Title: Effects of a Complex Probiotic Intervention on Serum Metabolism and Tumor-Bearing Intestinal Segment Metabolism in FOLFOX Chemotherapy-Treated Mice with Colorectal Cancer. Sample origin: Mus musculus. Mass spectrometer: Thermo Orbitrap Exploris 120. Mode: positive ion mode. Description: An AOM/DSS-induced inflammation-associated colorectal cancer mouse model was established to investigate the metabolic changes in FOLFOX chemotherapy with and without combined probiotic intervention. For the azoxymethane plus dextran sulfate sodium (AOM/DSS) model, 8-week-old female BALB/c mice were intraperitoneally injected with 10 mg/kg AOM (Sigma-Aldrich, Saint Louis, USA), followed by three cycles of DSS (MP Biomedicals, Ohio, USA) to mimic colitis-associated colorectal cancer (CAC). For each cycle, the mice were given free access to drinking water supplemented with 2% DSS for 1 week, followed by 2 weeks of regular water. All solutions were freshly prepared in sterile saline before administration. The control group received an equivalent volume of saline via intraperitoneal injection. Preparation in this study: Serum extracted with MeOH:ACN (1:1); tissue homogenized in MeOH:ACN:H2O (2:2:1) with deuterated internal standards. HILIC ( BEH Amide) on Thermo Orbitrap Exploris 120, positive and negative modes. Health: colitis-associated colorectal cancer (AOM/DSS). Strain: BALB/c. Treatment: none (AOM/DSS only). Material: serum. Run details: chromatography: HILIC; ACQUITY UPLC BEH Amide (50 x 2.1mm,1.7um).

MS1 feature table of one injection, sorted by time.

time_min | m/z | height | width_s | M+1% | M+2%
2.80 | 158.067 | 2.5e6 | 3 | - | -
2.80 | 239.100 | 1.2e6 | 3 | 11 | -
2.80 | 566.143 | 1.1e6 | 3 | - | -
2.80 | 430.316 | 1.1e6 | 3 | - | -
2.80 | 224.113 | 9.8e5 | 3 | - | -
2.80 | 85.029 | 5.4e5 | 2 | - | -
2.80 | 122.081 | 4.8e5 | 13 | - | -
2.80 | 267.095 | 4.0e5 | 3 | - | -
2.80 | 402.057 | 3.7e5 | 3 | - | -
2.80 | 255.074 | 3.3e5 | 3 | - | -
2.80 | 221.025 | 2.9e5 | 5 | - | -
2.80 | 286.090 | 2.6e5 | 5 | 25 | -
2.80 | 159.065 | 2.6e5 | 3 | - | -
2.80 | 206.102 | 2.4e5 | 4 | - | -
2.80 | 268.113 | 2.3e5 | 3 | - | -
2.80 | 115.061 | 2.2e5 | 3 | - | -
2.80 | 265.592 | 2.0e5 | 4 | - | -
2.80 | 307.026 | 2.0e5 | 6 | - | -
2.80 | 477.213 | 2.0e5 | 4 | - | -
2.80 | 98.035 | 1.8e5 | 3 | - | -
2.80 | 283.069 | 1.8e5 | 3 | - | -
2.80 | 299.067 | 1.1e5 | 9 | - | -
2.80 | 184.045 | 1.1e5 | 12 | - | -
2.80 | 315.087 | 1.0e5 | 8 | - | -
2.80 | 265.077 | 9.5e4 | 3 | - | -
2.80 | 548.161 | 8.3e4 | 4 | - | -
2.80 | 331.061 | 7.7e4 | 7 | - | -
2.80 | 289.072 | 7.6e4 | 6 | - | -
2.80 | 202.180 | 6.3e4 | 7 | - | -
2.81 | 582.120 | 2.1e6 | 3 | 22 | -
2.81 | 200.044 | 1.9e6 | 3 | 13 | -
2.81 | 140.068 | 1.5e6 | 5 | 8 | -
2.81 | 279.039 | 1.3e6 | 6 | 15 | -
2.81 | 462.077 | 1.3e6 | 3 | - | -
2.81 | 383.116 | 1.2e6 | 5 | 16 | -
2.81 | 282.013 | 1.1e6 | 3 | - | -
2.81 | 263.061 | 9.5e5 | 5 | - | -
2.81 | 435.058 | 8.6e5 | 3 | - | -
2.81 | 220.557 | 7.8e5 | 3 | - | -
2.81 | 323.040 | 7.3e5 | 3 | - | -
